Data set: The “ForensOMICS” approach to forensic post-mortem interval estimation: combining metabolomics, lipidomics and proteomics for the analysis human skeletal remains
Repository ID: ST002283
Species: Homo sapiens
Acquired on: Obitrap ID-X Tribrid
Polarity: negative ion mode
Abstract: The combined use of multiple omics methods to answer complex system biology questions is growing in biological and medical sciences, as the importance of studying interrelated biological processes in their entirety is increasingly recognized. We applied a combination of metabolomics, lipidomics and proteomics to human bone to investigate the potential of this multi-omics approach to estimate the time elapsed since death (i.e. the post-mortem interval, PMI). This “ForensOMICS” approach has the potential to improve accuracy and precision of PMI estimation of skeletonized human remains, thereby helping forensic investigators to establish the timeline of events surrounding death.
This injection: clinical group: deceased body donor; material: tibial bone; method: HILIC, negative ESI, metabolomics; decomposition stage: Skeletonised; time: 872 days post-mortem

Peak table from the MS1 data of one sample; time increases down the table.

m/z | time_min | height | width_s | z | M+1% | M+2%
685.498 | 8.37 | 5.0e4 | 16 | - | - | -
1060.700 | 8.38 | 1.1e5 | 6 | 1 | 50 | -
718.536 | 8.38 | 6.0e4 | 5 | - | - | -
877.551 | 8.38 | 5.4e4 | 26 | - | - | -
841.602 | 8.39 | 2.1e5 | 6 | 1 | 57 | -
897.628 | 8.39 | 1.2e5 | 6 | 1 | 56 | 25
737.591 | 8.39 | 8.8e4 | 5 | - | - | -
700.534 | 8.39 | 6.0e4 | 5 | 1 | 41 | -
965.616 | 8.39 | 5.7e4 | 6 | 1 | 35 | -
715.574 | 8.40 | 2.8e5 | 6 | 1 | 43 | 11
622.539 | 8.40 | 1.8e5 | 5 | 1 | 42 | -
631.601 | 8.40 | 1.5e5 | 5 | 1 | 47 | -
785.627 | 8.40 | 1.4e5 | 8 | 1 | 53 | -
645.591 | 8.40 | 8.6e4 | 8 | 1 | 56 | -
858.619 | 8.40 | 8.0e4 | 6 | 1 | 66 | -
612.511 | 8.40 | 5.9e4 | 8 | - | - | -
755.616 | 8.41 | 5.5e4 | 4 | - | - | -
883.573 | 8.41 | 4.9e4 | 5 | - | - | -
744.552 | 8.42 | 2.2e5 | 7 | 1 | 51 | 16
733.438 | 8.42 | 5.3e4 | 44 | - | - | -
775.600 | 8.43 | 4.7e4 | 8 | 1 | 77 | -
763.607 | 8.44 | 1.6e5 | 5 | 1 | 67 | 20
759.580 | 8.44 | 7.9e4 | 5 | 1 | 55 | -
711.587 | 8.45 | 2.3e5 | 5 | 1 | 44 | 17
699.591 | 8.45 | 2.3e5 | 7 | 1 | 50 | -
808.616 | 8.45 | 1.4e5 | 9 | 1 | 48 | 21
717.613 | 8.45 | 1.2e5 | 5 | 1 | 47 | -
588.510 | 8.45 | 1.2e5 | 5 | 1 | 54 | -
808.573 | 8.45 | 1.1e5 | 5 | 1 | 54 | 26
789.621 | 8.46 | 1.5e5 | 5 | 1 | 51 | -
762.584 | 8.46 | 1.4e5 | 6 | - | - | -
483.326 | 8.46 | 1.2e5 | 36 | - | - | -
368.245 | 8.46 | 1.1e5 | 79 | - | - | -
482.331 | 8.46 | 1.1e5 | 62 | - | - | -
875.598 | 8.46 | 8.3e4 | 8 | 1 | 53 | -
633.342 | 8.46 | 6.0e4 | 51 | - | - | -
722.406 | 8.46 | 5.0e4 | 60 | - | - | -
1007.707 | 8.47 | 1.4e5 | 6 | 1 | 57 | 35
439.282 | 8.47 | 8.6e4 | 78 | 1 | 30 | 42
1137.731 | 8.47 | 6.6e4 | 11 | 1 | 62 | -
